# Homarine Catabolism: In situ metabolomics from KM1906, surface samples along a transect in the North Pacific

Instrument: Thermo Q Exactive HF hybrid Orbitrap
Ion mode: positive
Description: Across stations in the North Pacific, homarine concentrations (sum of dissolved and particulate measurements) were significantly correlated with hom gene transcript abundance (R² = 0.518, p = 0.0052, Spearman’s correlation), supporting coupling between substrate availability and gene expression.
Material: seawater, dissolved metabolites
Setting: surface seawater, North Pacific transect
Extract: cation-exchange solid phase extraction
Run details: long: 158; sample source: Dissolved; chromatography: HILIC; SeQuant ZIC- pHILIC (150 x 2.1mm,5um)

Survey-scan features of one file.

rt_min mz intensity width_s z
6.28 125.071 2.3e5 106 -
6.28 84.064 1.6e5 33 -
6.28 248.170 1.5e5 321 -
6.28 212.074 7.8e4 21 -
6.31 112.062 1.4e5 15 -
6.44 141.114 8.5e4 41 -
6.60 247.167 1.2e6 358 -
6.64 89.108 1.8e5 78 -
6.67 115.123 3.2e5 27 -
6.67 125.071 2.2e5 9 -
6.69 99.056 9.4e4 38 -
6.77 127.074 1.4e5 6 -
6.80 142.080 3.9e5 4 -
6.80 125.071 2.2e5 16 -
6.80 96.045 1.7e5 4 -
6.80 225.208 1.2e5 140 -
6.80 353.937 1.1e5 4 -
6.82 89.108 1.7e5 16 -
6.83 86.061 1.4e5 202 -
6.94 245.981 9.7e4 24 -
6.96 86.061 1.5e5 12 -
6.97 112.062 8.8e4 21 -
6.99 127.073 2.4e5 17 -
7.00 287.008 1.0e5 23 -
7.02 70.066 3.6e5 41 -
7.02 76.076 2.4e5 25 -
7.08 117.049 4.5e6 22 1
7.10 139.030 1.5e5 24 -
7.10 139.050 1.2e5 23 -
7.10 116.052 1.1e5 19 -
7.10 233.090 8.6e4 16 -
7.11 87.092 2.0e5 129 -
7.11 112.051 1.1e5 22 -
7.14 118.052 8.0e4 5 -
7.17 125.071 2.0e5 51 -
7.21 124.087 5.7e5 265 -
7.21 96.081 3.1e5 11 -
7.21 130.159 3.0e5 69 -
7.22 115.123 3.4e5 78 -
7.22 84.064 1.8e5 259 -
7.24 88.076 5.3e5 16 -
7.25 62.061 5.8e5 84 -
7.31 119.992 1.0e5 20 -
7.33 96.081 3.1e5 21 -
7.33 97.085 1.4e5 45 -
7.34 100.937 7.8e4 18 -
7.36 181.012 4.6e7 22 1
7.37 171.113 8.6e5 228 -
7.37 180.008 8.1e5 21 -
7.39 165.988 7.6e4 18 -
7.40 60.065 8.0e4 56 -
7.46 89.108 2.1e5 49 -
7.49 141.114 1.2e5 125 -
7.51 123.103 9.5e4 20 -
7.53 119.084 1.4e5 23 -
7.53 87.094 1.3e5 22 -
7.56 118.087 4.1e7 23 1
7.56 124.100 1.0e7 22 -
7.56 176.139 7.6e4 18 -
7.57 123.097 2.5e5 22 -
7.57 172.116 9.7e4 173 -
7.59 133.099 3.7e5 19 -
7.59 218.970 1.7e5 22 -
7.73 70.066 2.9e5 55 -
7.73 212.074 1.1e5 23 -
7.73 102.092 1.0e5 251 -
7.73 96.056 9.9e4 4 -
7.73 80.050 9.5e4 13 -
7.74 100.076 3.2e5 318 -
7.74 97.040 9.1e4 13 -
7.76 190.050 1.1e5 22 -
7.76 128.071 8.1e4 10 -
7.84 96.081 2.4e5 16 -
7.85 139.143 1.7e5 27 -
7.85 146.081 9.2e4 22 -
7.88 128.071 9.3e4 8 -
7.94 140.034 2.7e5 21 -
7.94 128.071 7.9e4 5 -
7.99 208.116 1.5e5 20 1
7.99 191.090 1.3e5 20 -
8.01 116.107 1.7e5 29 -
8.05 138.055 1.8e5 21 -
8.07 89.108 1.6e5 86 -
8.16 144.982 3.2e5 201 -
8.16 124.100 1.0e5 11 -
8.29 190.050 1.6e5 22 1
8.29 265.177 7.7e4 78 -
8.30 163.050 7.9e4 21 -
8.32 130.159 2.0e5 18 -
8.33 190.108 4.9e5 178 -
8.41 86.061 2.1e5 83 1
8.43 155.054 4.2e6 21 1
8.43 105.074 1.5e5 224 -
8.44 126.896 2.6e5 23 -
8.44 154.057 8.6e4 19 -
8.46 112.062 9.3e4 22 -
8.49 177.036 5.5e5 26 1
8.50 104.071 3.2e6 232 -
8.50 122.082 1.8e6 19 1
8.50 124.898 2.6e5 24 -
8.50 200.112 2.3e5 19 -
8.54 139.050 4.7e5 20 -
8.61 121.032 8.2e5 19 -
8.63 86.061 2.3e5 126 1
8.63 140.034 1.7e5 21 1
8.66 96.081 1.9e5 33 -
8.77 126.137 8.5e5 18 1
8.77 80.132 2.4e5 17 1
8.85 106.087 2.8e5 30 -
8.85 278.904 1.2e5 38 -
8.85 123.041 9.0e4 61 -
8.90 102.128 1.4e5 156 -
8.96 218.937 9.4e4 34 -
8.98 180.984 8.2e4 15 -
9.07 234.077 6.5e5 252 -
9.10 128.954 7.5e5 39 -
9.10 138.974 2.2e5 15 -
9.10 62.983 2.0e5 43 -
9.10 95.025 1.7e5 19 -
9.10 116.107 1.4e5 35 -
9.12 113.035 1.2e5 17 -
9.14 139.018 2.5e5 63 1
9.15 125.071 1.5e5 108 -
9.17 123.115 4.4e6 18 -
9.17 116.071 5.6e5 18 1
9.17 121.102 2.6e5 18 -
9.18 122.109 1.0e6 17 -
9.20 194.118 3.2e5 32 -
9.20 77.110 2.7e5 17 -
9.20 75.101 2.2e5 275 -
9.20 70.066 2.1e5 72 -
9.20 76.104 7.9e4 17 -
9.21 112.062 1.8e5 11 -
9.23 124.118 2.4e5 18 -
9.31 112.040 2.1e5 15 -
9.31 116.107 1.3e5 233 -
9.32 212.095 3.9e6 239 1
9.32 237.936 1.9e5 15 -
9.34 194.085 2.6e5 240 -
9.48 292.036 1.2e5 32 -
9.53 82.946 1.8e5 22 -
9.53 143.082 8.8e4 18 -
9.54 80.949 4.7e5 30 -
9.54 138.907 8.0e4 26 -
9.56 132.102 2.6e5 21 1
9.56 102.128 1.3e5 64 -
9.57 82.946 1.7e5 9 -
9.59 89.035 7.7e4 16 -
9.61 123.041 1.0e5 46 -
9.65 189.950 3.4e5 16 1
9.65 140.959 1.0e5 20 -
9.70 72.082 2.7e5 24 1
9.75 75.056 1.4e5 145 -
9.80 62.983 2.5e5 16 -
9.80 96.081 1.5e5 5 -
9.83 135.048 4.3e6 16 1
9.90 96.081 1.5e5 244 -
9.90 162.113 1.4e5 16 -
9.93 169.072 1.2e6 16 1
9.93 152.046 1.1e5 15 -
9.95 191.054 4.7e5 16 -
9.95 129.066 1.9e5 16 -
9.95 75.101 1.8e5 7 -
9.95 213.036 1.4e5 17 -
9.98 72.082 3.5e5 157 1
9.98 112.062 1.2e5 16 -
10.00 75.056 1.5e5 8 -
10.00 89.108 1.3e5 173 -
10.04 144.982 1.9e5 323 -
10.06 98.072 1.7e5 255 -
10.06 236.150 1.1e5 15 -
10.06 146.981 9.2e4 224 -
10.08 119.069 1.7e5 368 -
10.11 87.092 1.1e5 178 -
10.15 205.069 7.1e5 17 -
10.20 275.992 1.6e5 19 -
10.21 123.041 1.5e5 36 1
10.23 62.983 2.7e5 16 -
10.28 204.054 1.0e5 68 -
10.32 62.983 2.7e5 8 -
10.36 75.056 1.5e5 25 -
10.40 115.123 1.7e5 301 -
10.45 62.983 3.1e5 6 -
10.50 62.983 2.9e5 5 -
10.51 125.071 1.1e5 9 -
10.53 272.970 1.4e5 533 -
10.61 120.066 1.1e5 19 -
10.73 62.983 2.9e5 12 -
10.78 62.983 3.0e5 22 -
10.79 95.050 1.1e5 179 -
10.87 98.072 1.6e5 36 -
10.87 130.159 1.5e5 20 -
10.89 193.053 8.1e4 15 -
10.93 130.047 6.5e5 18 1
10.95 111.069 3.8e5 19 1
10.95 152.029 2.7e5 18 -
10.95 90.056 1.9e5 18 -
10.96 157.074 1.3e6 20 1
10.96 174.011 3.5e5 18 1
10.96 156.077 1.5e5 20 -
10.98 93.074 2.2e6 18 1
10.98 137.038 1.5e5 19 -
10.98 86.061 1.4e5 11 -
11.03 132.077 3.0e5 16 1
11.03 119.069 1.7e5 61 -
11.03 112.062 8.2e4 20 -
11.09 98.072 1.5e5 8 -
11.09 86.061 1.3e5 112 -
11.15 100.076 2.1e5 35 -
11.17 62.983 2.9e5 11 -
11.34 294.952 8.8e4 178 -
11.46 119.069 1.6e5 20 -
11.51 453.016 3.1e5 16 -
11.51 309.041 1.4e5 248 -
11.51 376.041 1.0e5 16 1
11.51 419.002 9.6e4 17 -
11.54 98.072 1.7e5 16 -
11.55 353.056 2.9e6 16 1
11.55 375.038 9.2e5 16 -
11.55 397.020 3.4e5 18 1
11.55 431.033 3.1e5 16 -
11.55 141.047 1.3e5 16 -
11.55 352.059 8.1e4 13 -
11.57 474.998 1.3e5 17 1
11.57 432.030 8.5e4 16 1
11.60 98.072 1.5e5 4 -
11.63 103.062 8.0e4 30 -
11.68 98.072 1.6e5 8 -
11.76 102.092 1.1e5 308 -
11.77 112.062 2.7e5 4 -
11.77 100.076 2.6e5 147 -
11.77 119.069 2.0e5 32 -
11.80 62.983 2.9e5 7 -
11.82 112.062 1.5e5 14 -
11.83 106.050 2.4e5 16 -
11.83 365.106 1.1e5 106 -
11.85 150.014 1.3e5 16 -
11.87 76.040 9.1e4 16 -
11.90 75.056 1.7e5 44 -
11.91 62.061 8.7e5 417 -
11.91 64.017 3.3e5 281 -
11.91 75.101 2.1e5 111 -
11.91 60.065 1.5e5 124 -
11.94 356.881 1.0e5 159 -
12.00 125.071 1.2e5 68 -
12.04 148.061 1.4e5 15 -
12.05 218.937 1.4e5 164 -
12.07 164.067 1.5e5 279 -
12.10 123.041 2.2e5 122 -
12.11 75.056 1.7e5 11 -
12.11 300.885 9.2e4 78 -
12.13 278.904 2.1e5 164 -
12.14 62.983 3.8e5 39 -
12.17 168.946 1.2e5 50 -
12.17 176.103 1.1e5 15 -
12.17 125.071 1.0e5 5 -
12.17 180.045 9.0e4 280 -
12.17 132.102 7.5e4 309 -
12.19 97.992 3.0e5 282 -
12.19 202.922 1.2e5 52 -
12.22 88.076 3.1e5 4 -
12.22 234.918 1.1e5 36 -
12.24 137.984 1.4e5 122 -
12.24 125.071 1.2e5 21 -
12.27 88.076 3.1e5 7 -
12.31 123.041 1.9e5 4 1
12.38 123.041 1.9e5 18 -
12.41 483.111 1.2e5 13 -
12.41 434.138 9.9e4 14 -
12.42 399.128 3.0e5 15 -
12.42 461.129 2.5e5 16 -
12.42 433.104 8.1e4 15 -
12.47 377.146 4.3e6 16 1
12.47 372.191 1.7e6 15 -
12.47 371.187 2.2e5 14 -
12.48 376.143 5.7e5 17 -
12.48 731.303 1.6e5 12 -
12.48 393.120 1.2e5 16 -
12.55 72.082 3.1e5 26 -
12.55 80.050 8.1e4 65 -
12.56 112.062 2.3e5 10 -
12.56 521.181 1.4e5 12 -
12.58 98.072 2.3e5 62 -
12.59 167.023 4.3e5 13 -
12.59 88.076 3.4e5 46 -
12.61 189.005 3.2e5 15 1
12.62 75.056 1.8e5 31 -
12.62 367.095 1.3e5 193 -
12.62 228.998 9.1e4 15 -
12.65 125.071 1.1e5 83 -
12.67 173.031 4.2e5 14 -
12.67 75.101 2.0e5 103 -
12.67 127.025 1.2e5 14 -
12.69 119.069 2.0e5 64 -
12.69 195.013 1.5e5 14 -
12.70 216.995 3.6e5 14 -
12.70 89.108 8.8e4 102 -
12.73 238.977 1.2e5 13 -
12.81 62.983 3.8e5 106 -
12.84 278.903 1.6e5 76 -
12.84 168.946 1.2e5 93 -
12.86 128.954 1.5e6 97 -
12.86 234.918 1.2e5 74 -
12.90 144.928 1.2e5 99 -
12.90 218.937 1.2e5 78 -
12.92 300.885 8.6e4 76 -
12.96 92.038 3.7e5 136 -
12.98 202.922 1.4e5 95 -
13.07 162.929 1.2e5 97 -
13.07 396.917 1.2e5 159 -
13.20 119.069 1.8e5 4 -
13.23 400.888 1.9e5 98 1
13.31 98.072 1.8e5 14 -
13.46 72.082 2.4e5 84 -
13.48 123.041 2.0e5 80 -
13.48 112.062 1.7e5 15 -
13.53 119.069 2.1e5 120 -
13.54 98.072 2.0e5 36 -
13.64 203.956 9.0e4 99 -
13.74 61.040 2.5e5 271 -
13.82 113.108 4.0e5 55 -
13.95 75.056 2.0e5 32 -
13.96 268.947 7.5e4 17 -
13.99 246.965 2.5e5 16 1
13.99 287.992 1.7e5 16 1
14.23 112.062 8.0e4 20 -
14.26 100.076 2.4e5 32 -
14.29 164.921 4.9e5 9 -
14.29 260.002 9.7e4 31 -
14.32 111.092 2.0e5 12 -
14.32 284.870 8.2e4 8 -
14.32 240.957 7.9e4 10 -
14.34 142.939 6.7e5 16 -
14.34 262.888 4.3e5 9 -
14.34 382.837 1.1e5 9 -
14.41 137.983 2.9e5 22 -
14.45 252.977 2.3e5 19 -
14.45 98.072 2.1e5 49 -
14.45 111.092 1.9e5 129 -
14.46 125.071 1.0e5 62 -
14.48 133.028 5.0e5 15 -
14.48 367.971 1.2e5 16 -
14.49 250.988 2.8e6 1002 -
14.49 248.022 2.9e5 14 -
14.49 597.960 1.3e5 13 1
14.49 593.004 1.2e5 10 -
14.49 363.016 1.1e5 13 -
14.49 482.966 1.1e5 15 -
14.49 478.010 1.0e5 12 -
14.49 707.998 7.6e4 9 -
14.51 712.954 9.4e4 11 -
14.51 230.995 7.8e4 14 -
14.57 268.015 3.0e5 757 -
14.60 257.933 1.7e5 22 -
14.65 220.916 1.1e5 28 -
14.65 382.837 1.1e5 8 -
14.66 183.965 1.5e5 11 -
14.66 284.870 9.0e4 8 -
14.70 164.921 4.8e5 10 -
14.78 88.076 3.2e5 117 -
14.78 234.077 8.5e4 87 -
14.84 62.983 3.1e5 13 -
14.84 64.017 2.3e5 27 -
14.85 272.970 1.2e5 190 -
14.96 92.037 2.7e5 55 -
15.01 62.983 2.9e5 26 -
15.21 95.050 2.0e5 218 -
15.26 119.069 1.8e5 6 -
15.42 64.017 2.2e5 68 -
15.42 95.050 2.1e5 8 -
15.46 62.983 2.5e5 20 -
15.46 75.100 1.7e5 147 -
15.48 72.082 3.2e5 65 1
15.48 112.062 2.6e5 13 -
15.48 119.069 2.5e5 49 -
15.48 70.066 1.4e5 30 -
15.48 95.061 1.2e5 21 -
15.48 125.071 1.0e5 76 1
15.48 96.056 7.8e4 11 -
15.48 96.045 7.6e4 18 -
15.49 100.076 2.6e5 174 -
15.49 97.040 7.8e4 16 -
15.54 113.108 3.5e5 61 -
15.54 98.072 2.4e5 44 -
15.60 95.050 2.6e5 12 -
15.66 474.894 1.0e5 180 -
15.70 113.108 3.5e5 14 -
15.70 98.072 2.0e5 28 -
15.85 100.113 1.0e5 113 -
15.87 95.050 2.6e5 40 -
15.87 396.917 1.8e5 179 -
15.88 391.961 1.3e5 166 -
15.96 113.108 3.7e5 28 -
16.12 62.983 2.4e5 7 -
16.22 98.072 2.0e5 20 -
16.33 62.983 2.8e5 18 -
16.43 95.050 2.3e5 15 -
16.43 102.092 8.4e4 5 -
16.44 113.108 3.8e5 88 -
16.58 62.983 2.7e5 15 -
